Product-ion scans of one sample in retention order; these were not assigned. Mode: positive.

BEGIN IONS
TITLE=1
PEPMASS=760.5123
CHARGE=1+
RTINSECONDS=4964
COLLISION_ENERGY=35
575.5086 100
663.8460 11
742.7942 4
END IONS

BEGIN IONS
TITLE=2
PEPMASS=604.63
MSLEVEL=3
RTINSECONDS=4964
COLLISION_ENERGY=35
265.4430 100
266.2523 60
321.3533 55
462.1106 50
247.0712 38
344.8826 30
548.7841 21
248.0243 16
342.3505 15
340.4831 15
339.5715 14
322.6724 11
280.3927 10
530.7045 8
END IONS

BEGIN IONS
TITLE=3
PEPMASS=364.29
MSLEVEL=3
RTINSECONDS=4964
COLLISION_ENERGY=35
266.3617 100
END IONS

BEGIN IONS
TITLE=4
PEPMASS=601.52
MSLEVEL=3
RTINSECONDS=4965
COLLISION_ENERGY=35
339.3621 100
193.1010 74
319.4009 66
263.3636 65
265.4744 54
341.1505 41
244.7387 34
317.2354 18
198.9742 14
END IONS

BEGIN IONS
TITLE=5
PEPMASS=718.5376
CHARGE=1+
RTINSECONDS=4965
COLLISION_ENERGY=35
577.5397 100
END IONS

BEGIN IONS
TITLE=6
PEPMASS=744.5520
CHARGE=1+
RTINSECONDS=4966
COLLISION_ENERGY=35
604.5872 100
603.4503 8
END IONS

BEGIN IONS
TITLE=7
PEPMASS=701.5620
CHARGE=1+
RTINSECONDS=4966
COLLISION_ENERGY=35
364.3439 100
365.3891 48
684.3561 34
683.4899 29
621.3851 16
436.5193 13
658.3698 8
338.2987 7
667.3843 6
363.2671 4
597.0469 4
END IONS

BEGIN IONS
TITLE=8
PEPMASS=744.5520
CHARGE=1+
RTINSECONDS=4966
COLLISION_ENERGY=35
605.6596 100
604.6412 37
603.5891 6
659.3048 3
END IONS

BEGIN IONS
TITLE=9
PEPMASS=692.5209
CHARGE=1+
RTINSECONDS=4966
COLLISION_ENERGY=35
552.5277 100
551.5731 33
END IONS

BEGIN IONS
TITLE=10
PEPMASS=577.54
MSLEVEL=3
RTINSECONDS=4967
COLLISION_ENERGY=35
265.3404 100
239.1034 28
321.3484 12
163.2426 9
503.4734 7
293.2822 7
285.2926 5
391.5832 4
247.4353 4
313.5194 4
457.5265 3
267.7008 3
295.2047 3
303.4669 3
END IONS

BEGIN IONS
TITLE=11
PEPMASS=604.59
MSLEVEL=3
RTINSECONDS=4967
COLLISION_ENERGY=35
266.2935 100
265.3370 85
339.3867 56
247.3829 28
321.2421 21
524.5895 19
220.2356 18
248.2119 15
340.5120 15
459.7416 12
323.4684 10
324.4730 9
209.1803 8
304.2773 8
END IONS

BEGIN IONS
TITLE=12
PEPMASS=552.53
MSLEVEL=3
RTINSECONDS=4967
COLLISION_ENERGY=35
211.2149 100
239.0316 81
240.1581 65
267.1036 52
402.4384 19
399.9324 12
END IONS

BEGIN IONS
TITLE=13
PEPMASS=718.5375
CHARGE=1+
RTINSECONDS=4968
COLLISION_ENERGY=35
577.5316 100
END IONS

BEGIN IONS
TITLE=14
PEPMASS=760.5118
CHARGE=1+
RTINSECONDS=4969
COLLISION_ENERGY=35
575.6406 100
578.3755 10
743.6409 7
743.0219 5
575.0284 5
650.9694 4
619.9492 3
END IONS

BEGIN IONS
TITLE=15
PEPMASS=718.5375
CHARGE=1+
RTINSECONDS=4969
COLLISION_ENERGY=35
578.5739 100
579.6126 79
577.8484 27
702.4944 4
464.4301 3
END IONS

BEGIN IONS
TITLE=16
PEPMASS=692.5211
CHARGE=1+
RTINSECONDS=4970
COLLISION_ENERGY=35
552.4981 100
551.4973 56
675.2200 3
END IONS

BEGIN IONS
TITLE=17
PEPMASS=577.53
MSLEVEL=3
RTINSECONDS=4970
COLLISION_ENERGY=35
265.2860 100
247.3038 38
503.5660 28
239.0180 24
237.3607 20
219.3457 15
321.2800 10
195.6741 7
323.3320 6
263.4843 5
502.4737 5
341.1663 4
267.1392 4
285.6472 3
END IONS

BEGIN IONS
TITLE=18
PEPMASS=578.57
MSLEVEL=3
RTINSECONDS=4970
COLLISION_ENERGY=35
369.8500 100
240.2269 89
237.2110 78
265.1469 68
266.2719 60
286.0674 41
168.3292 24
END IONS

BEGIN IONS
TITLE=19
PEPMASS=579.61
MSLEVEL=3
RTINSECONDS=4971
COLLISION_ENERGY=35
177.4080 100
315.2578 88
504.5434 88
434.3096 37
265.2104 37
247.1115 31
449.7764 26
END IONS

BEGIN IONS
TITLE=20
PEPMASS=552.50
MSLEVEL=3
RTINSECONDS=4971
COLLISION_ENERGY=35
238.9812 100
221.6621 76
210.6423 32
240.2801 25
211.8763 17
END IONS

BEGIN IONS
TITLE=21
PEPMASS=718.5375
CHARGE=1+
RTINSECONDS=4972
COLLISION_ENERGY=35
577.5712 100
576.9299 8
END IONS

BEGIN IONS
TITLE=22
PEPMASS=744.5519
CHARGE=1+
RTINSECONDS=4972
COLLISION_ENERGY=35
603.5330 100
END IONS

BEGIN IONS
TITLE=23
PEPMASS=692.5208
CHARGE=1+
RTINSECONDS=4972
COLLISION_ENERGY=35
551.6513 100
551.0402 8
END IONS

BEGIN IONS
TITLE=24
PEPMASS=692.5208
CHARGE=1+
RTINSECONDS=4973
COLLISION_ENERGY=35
552.5067 100
551.5292 51
675.3207 4
END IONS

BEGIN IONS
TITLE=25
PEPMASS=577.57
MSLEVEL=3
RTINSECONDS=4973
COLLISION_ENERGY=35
265.4006 100
237.0806 52
247.2970 49
503.5440 39
501.9441 20
219.3231 17
321.4898 17
297.1103 16
249.3258 11
239.0019 10
190.9849 6
165.0524 5
END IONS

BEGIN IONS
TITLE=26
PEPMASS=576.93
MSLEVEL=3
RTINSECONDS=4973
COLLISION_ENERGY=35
265.3363 100
239.1708 56
247.2838 37
237.2969 30
321.3474 23
503.8486 16
312.2950 16
266.5191 7
320.4636 7
521.4332 6
195.4735 6
293.3300 4
220.8298 4
340.5206 3
END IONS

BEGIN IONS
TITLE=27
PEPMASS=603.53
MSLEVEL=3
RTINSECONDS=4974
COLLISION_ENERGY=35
265.2802 100
339.5073 31
247.2819 21
321.3798 18
529.4423 14
338.8809 11
345.3134 8
303.1891 6
175.2828 4
451.5941 4
195.1203 3
END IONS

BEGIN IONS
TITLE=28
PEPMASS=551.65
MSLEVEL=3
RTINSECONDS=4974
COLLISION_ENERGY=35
238.9664 100
314.2355 84
267.4013 51
351.1111 29
208.8661 24
END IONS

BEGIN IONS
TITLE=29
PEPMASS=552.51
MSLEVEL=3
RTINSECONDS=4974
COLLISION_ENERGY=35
239.2270 100
266.9345 44
267.7691 37
END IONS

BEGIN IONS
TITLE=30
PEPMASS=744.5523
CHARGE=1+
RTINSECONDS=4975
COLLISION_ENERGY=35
603.6270 100
END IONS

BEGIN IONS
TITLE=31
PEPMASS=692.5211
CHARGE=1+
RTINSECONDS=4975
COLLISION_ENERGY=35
551.5667 100
550.9570 22
END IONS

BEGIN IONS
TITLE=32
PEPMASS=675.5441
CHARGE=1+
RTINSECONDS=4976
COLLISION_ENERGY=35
657.4662 100
519.8746 13
537.6305 11
413.1054 10
221.0870 7
550.6908 7
447.4789 6
336.1581 6
535.6598 5
601.5450 5
475.2281 5
643.3235 3
659.4570 3
647.4871 3
END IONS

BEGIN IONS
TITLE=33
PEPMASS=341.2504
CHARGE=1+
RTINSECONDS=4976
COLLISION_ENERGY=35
323.3804 100
247.1317 8
305.3368 5
299.2789 4
END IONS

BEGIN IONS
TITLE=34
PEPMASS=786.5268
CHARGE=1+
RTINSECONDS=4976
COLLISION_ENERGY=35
601.6798 100
412.5920 12
688.5189 10
506.6604 5
END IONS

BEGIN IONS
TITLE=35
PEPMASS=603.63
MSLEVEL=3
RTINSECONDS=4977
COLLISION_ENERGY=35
265.1446 100
321.6946 34
339.2809 24
529.5707 23
303.4406 13
417.5707 12
293.3490 7
END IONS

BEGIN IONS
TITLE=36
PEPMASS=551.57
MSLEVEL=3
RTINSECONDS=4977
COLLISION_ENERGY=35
387.8666 100
239.0028 34
END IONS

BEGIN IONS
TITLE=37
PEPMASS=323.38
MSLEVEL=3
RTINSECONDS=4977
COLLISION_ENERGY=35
305.3334 100
247.1892 69
245.2373 47
183.1589 24
197.1001 22
267.4005 20
287.4012 16
209.1969 15
118.9869 14
281.2873 14
149.1093 13
128.9554 12
205.3396 12
120.8290 12
END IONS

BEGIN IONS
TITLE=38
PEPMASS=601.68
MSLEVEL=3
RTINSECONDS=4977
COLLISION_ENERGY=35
265.2456 100
263.2089 43
291.1865 39
509.8654 36
301.3456 27
311.2718 20
END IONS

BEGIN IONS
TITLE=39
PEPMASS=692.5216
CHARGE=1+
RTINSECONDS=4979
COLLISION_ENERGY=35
551.5361 100
END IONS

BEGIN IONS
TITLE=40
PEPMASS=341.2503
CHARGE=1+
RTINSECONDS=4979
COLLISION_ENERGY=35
323.2899 100
247.2793 5
END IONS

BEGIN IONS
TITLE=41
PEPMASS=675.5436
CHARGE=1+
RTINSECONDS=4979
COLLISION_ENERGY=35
657.3972 100
364.2876 19
578.6420 19
639.6940 16
653.6325 16
495.2756 14
621.3785 11
632.2776 10
629.4110 10
372.9816 8
595.7294 8
336.2400 7
617.3737 7
573.2604 6
END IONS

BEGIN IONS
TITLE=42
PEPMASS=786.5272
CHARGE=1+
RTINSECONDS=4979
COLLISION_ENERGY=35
601.6006 100
740.1330 3
END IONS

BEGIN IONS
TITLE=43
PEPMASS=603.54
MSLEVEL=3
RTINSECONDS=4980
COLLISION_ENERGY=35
265.3355 100
339.2715 42
247.3403 30
529.7111 19
303.4388 10
321.0513 9
END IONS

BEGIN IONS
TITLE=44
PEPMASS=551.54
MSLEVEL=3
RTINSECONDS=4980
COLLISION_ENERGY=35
211.3330 100
221.0638 94
229.2974 91
239.4734 84
517.0024 84
238.1407 45
END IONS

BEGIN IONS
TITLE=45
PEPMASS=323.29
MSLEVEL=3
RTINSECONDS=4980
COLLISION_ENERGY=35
305.2702 100
182.9874 54
197.0321 50
245.1508 50
247.3466 44
295.2908 41
221.3391 26
212.9395 23
205.1019 21
135.1780 20
169.0357 20
156.7487 19
252.8906 19
209.1171 16
END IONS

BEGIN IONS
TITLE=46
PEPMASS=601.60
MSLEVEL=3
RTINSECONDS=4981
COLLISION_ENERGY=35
341.3826 100
319.3856 96
263.4055 84
313.4834 32
END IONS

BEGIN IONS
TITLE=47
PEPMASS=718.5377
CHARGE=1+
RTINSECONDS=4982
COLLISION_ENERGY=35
577.5319 100
578.6325 41
END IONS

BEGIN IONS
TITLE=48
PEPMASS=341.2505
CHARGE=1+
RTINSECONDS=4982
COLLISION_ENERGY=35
323.3715 100
END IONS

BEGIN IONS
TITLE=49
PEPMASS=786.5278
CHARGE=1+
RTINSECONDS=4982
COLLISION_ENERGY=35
601.5007 100
727.2823 4
END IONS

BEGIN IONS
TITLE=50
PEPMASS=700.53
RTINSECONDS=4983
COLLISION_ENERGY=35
364.2829 100
337.3835 30
682.5877 17
683.2393 12
575.6082 11
266.2646 8
381.7864 3
END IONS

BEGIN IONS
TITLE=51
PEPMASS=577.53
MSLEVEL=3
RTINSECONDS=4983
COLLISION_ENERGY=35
265.2928 100
239.1991 72
237.2231 56
247.3015 35
221.2305 24
266.9995 18
313.4001 13
503.5550 11
200.8997 10
461.4541 10
289.1943 9
295.4486 8
485.6390 8
249.0922 7
END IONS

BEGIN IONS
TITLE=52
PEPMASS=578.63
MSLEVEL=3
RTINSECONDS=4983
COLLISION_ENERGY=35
239.0306 100
265.4714 100
504.5602 93
267.4509 51
221.2289 44
174.0173 42
321.3967 31
247.1795 31
294.2511 21
293.2404 21
241.1218 21
205.1323 20
322.5312 19
220.3184 15
END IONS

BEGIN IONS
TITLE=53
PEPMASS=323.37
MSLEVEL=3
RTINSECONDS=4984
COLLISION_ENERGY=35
305.3818 100
247.2685 36
245.3002 29
157.0567 17
287.3354 13
183.0715 13
197.1912 11
227.1811 11
267.2225 11
149.0775 11
295.3524 10
134.9057 8
209.1825 8
195.0939 8
END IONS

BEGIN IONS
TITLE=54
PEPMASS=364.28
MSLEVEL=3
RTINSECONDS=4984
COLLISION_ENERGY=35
266.4322 100
END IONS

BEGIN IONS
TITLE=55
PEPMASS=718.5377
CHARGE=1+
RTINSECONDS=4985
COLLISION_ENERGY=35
578.5466 100
577.5633 96
END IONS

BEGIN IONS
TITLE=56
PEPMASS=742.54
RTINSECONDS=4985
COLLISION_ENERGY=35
601.5543 100
END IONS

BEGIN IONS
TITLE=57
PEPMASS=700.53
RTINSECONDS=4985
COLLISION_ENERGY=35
364.3145 100
682.5787 13
266.3186 11
683.5189 6
559.5637 5
575.4923 4
END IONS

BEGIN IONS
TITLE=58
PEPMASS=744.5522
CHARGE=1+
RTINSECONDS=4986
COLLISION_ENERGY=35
605.5680 100
604.7875 43
603.7526 23
728.6077 4
438.7166 4
703.2370 3
END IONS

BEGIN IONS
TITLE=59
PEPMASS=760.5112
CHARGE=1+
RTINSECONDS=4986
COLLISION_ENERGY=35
575.5358 100
743.3303 29
639.5867 9
619.5273 5
498.1805 5
699.5200 5
531.7767 5
646.1140 5
687.8083 3
END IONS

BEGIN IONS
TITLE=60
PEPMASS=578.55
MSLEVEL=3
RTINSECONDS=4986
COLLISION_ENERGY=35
239.1371 100
265.3199 100
504.5986 44
237.1858 34
248.3466 29
240.0992 29
313.3145 28
238.4620 25
324.4664 22
266.5112 22
247.3863 21
503.5320 20
378.3434 14
209.2146 12
END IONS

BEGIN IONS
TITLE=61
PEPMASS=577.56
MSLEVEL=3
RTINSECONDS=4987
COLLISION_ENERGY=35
265.5558 100
503.8443 33
219.1787 31
239.1718 25
247.2168 18
273.1331 13
267.3568 12
323.1201 11
321.0394 7
391.3105 5
END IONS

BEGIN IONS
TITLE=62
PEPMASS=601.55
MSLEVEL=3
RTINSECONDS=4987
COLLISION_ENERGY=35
317.3760 100
341.4829 93
267.3984 65
349.3085 60
263.6112 55
337.3276 53
186.9520 43
527.7012 39
197.4980 26
265.4384 22
333.4954 21
223.3990 20
281.0750 17
193.0741 17
END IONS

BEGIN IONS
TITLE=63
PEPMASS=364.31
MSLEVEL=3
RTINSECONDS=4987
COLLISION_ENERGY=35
266.3359 100
END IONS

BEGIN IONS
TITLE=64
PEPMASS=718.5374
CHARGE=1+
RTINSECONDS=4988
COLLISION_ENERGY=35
577.5620 100
578.5368 57
END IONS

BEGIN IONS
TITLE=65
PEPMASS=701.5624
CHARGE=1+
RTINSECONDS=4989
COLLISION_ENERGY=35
364.3079 100
365.3574 47
683.6076 33
337.3621 19
576.3016 9
682.7939 8
562.5846 8
388.2903 5
END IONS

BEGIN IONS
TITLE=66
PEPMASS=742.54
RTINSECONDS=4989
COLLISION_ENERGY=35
601.5747 100
END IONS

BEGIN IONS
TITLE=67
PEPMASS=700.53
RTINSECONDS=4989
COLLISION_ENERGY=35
364.2825 100
682.4173 22
337.3413 18
575.4289 6
683.4061 5
END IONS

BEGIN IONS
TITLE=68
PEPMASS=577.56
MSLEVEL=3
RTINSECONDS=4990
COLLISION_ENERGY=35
265.2956 100
237.2098 29
239.2018 27
247.2356 22
503.4990 17
325.3867 16
249.1775 15
321.3793 12
219.1783 11
223.2612 9
341.6138 8
313.3516 8
221.1081 7
255.3817 6
END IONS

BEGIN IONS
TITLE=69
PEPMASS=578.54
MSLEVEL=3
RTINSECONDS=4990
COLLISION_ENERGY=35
265.4043 100
247.4217 25
312.4496 14
178.4469 13
219.1421 13
239.2388 12
321.1881 11
252.9957 9
236.8353 8
291.3739 5
249.4062 4
180.1726 3
322.6747 3
END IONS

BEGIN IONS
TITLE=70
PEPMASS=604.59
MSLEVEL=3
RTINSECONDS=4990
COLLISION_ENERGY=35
265.2276 100
247.2987 49
339.1746 40
266.1792 31
190.8531 26
340.4641 20
267.3059 20
530.7287 18
529.8270 9
396.5508 8
447.6935 7
337.5692 7
338.3638 5
321.5243 4
END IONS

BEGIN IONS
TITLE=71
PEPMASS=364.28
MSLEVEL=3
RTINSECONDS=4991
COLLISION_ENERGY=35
266.3661 100
END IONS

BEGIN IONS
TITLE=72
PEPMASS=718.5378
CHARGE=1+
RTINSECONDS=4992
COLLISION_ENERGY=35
577.5308 100
END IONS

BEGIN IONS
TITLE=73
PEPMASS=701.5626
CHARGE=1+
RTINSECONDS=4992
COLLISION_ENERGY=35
364.2552 100
365.4172 61
337.3480 20
683.4661 15
682.6397 9
443.6771 7
552.6791 5
438.3154 5
658.6948 5
560.7671 5
388.0153 4
390.7811 3
576.5699 3
END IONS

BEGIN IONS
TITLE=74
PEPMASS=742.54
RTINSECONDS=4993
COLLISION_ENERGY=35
601.5212 100
END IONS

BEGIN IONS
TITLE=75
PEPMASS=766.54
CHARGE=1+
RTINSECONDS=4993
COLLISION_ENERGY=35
625.6148 100
723.3406 26
624.9617 4
END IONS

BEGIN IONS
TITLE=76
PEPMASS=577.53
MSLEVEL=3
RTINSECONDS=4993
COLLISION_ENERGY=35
265.2194 100
503.4775 59
238.9485 29
239.5649 21
221.3260 20
165.0827 18
228.9258 14
237.4410 13
321.3079 10
305.8909 6
END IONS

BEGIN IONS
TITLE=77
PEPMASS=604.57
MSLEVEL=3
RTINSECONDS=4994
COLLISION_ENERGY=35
265.3328 100
530.6832 49
321.1926 35
266.1908 28
340.3929 25
339.3535 25
322.3348 17
193.4808 14
191.2278 11
529.7060 11
493.7828 9
247.3487 8
248.2207 8
436.2084 5
END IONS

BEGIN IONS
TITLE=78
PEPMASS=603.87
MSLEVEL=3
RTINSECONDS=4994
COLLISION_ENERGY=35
265.2627 100
266.2624 70
339.4219 27
530.8431 26
247.3926 22
203.3947 20
209.0974 19
321.5187 19
224.4382 16
512.7784 15
548.5797 13
349.3228 13
246.2967 11
END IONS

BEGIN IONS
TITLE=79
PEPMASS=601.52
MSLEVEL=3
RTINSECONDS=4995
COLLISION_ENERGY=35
319.2451 100
341.3820 76
339.3450 51
337.6002 49
321.3241 41
247.3641 33
201.4079 30
213.3507 26
491.7064 25
191.2353 25
244.9789 24
261.2709 19
263.0839 19
239.2043 11
END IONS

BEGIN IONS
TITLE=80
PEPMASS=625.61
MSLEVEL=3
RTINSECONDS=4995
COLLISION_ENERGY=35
341.4385 100
267.1435 8
369.4165 5
351.4645 5
257.3107 4
284.9191 4
318.1082 3
END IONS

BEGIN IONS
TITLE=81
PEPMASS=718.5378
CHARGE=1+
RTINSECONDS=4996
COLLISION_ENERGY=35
577.6251 100
576.9276 14
END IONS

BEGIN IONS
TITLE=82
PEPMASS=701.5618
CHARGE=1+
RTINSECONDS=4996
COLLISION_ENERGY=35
364.2911 100
365.3475 29
683.5883 24
337.3879 21
682.7575 10
338.4124 6
576.4564 4
END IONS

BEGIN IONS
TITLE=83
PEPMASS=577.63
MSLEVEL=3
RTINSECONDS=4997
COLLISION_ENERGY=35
265.2615 100
247.2477 30
293.6146 22
239.1367 20
322.4716 18
503.3801 15
237.3062 13
207.3623 13
278.7591 10
349.3746 8
221.1908 7
244.9138 6
297.5079 5
239.8773 5
END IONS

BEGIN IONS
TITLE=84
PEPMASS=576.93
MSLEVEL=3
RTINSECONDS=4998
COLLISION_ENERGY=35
265.2426 100
247.6515 66
239.2094 52
251.0270 21
147.8896 19
321.0580 18
339.5909 13
END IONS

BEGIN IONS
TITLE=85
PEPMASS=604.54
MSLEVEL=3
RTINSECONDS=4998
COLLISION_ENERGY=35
265.2893 100
530.7397 44
340.2577 37
266.3323 14
339.4890 12
568.7029 10
247.4495 10
338.7341 10
303.4174 9
END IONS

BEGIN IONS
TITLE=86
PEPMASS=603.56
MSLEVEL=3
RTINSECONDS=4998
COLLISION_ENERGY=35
265.2233 100
321.3159 31
563.7282 16
339.4422 13
282.9229 9
END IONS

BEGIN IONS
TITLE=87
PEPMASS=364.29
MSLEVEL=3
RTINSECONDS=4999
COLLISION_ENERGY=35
266.3179 100
END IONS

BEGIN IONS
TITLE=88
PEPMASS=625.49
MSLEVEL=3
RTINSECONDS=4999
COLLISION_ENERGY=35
341.3396 100
285.3080 8
413.2938 7
339.6117 6
262.9750 6
565.8007 4
421.3464 3
END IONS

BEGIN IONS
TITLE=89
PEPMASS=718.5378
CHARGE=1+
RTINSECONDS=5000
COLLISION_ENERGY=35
577.5027 100
END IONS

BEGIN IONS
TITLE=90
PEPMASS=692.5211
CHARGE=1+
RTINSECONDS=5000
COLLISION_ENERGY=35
551.5220 100
END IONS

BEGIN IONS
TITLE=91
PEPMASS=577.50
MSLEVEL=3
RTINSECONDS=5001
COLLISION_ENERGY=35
265.2016 100
239.0883 47
237.2443 42
503.6469 29
247.3134 26
325.4849 20
321.1122 19
341.4589 18
219.4138 13
209.2745 10
261.3944 7
177.1158 6
391.2121 6
267.3509 4
END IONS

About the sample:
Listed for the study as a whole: food metagenome, blank sample
MS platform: LTQ-FT (Thermo Fisher Scientific)
Sample: organism: food metagenome; food: Cheeses (processed)
Project: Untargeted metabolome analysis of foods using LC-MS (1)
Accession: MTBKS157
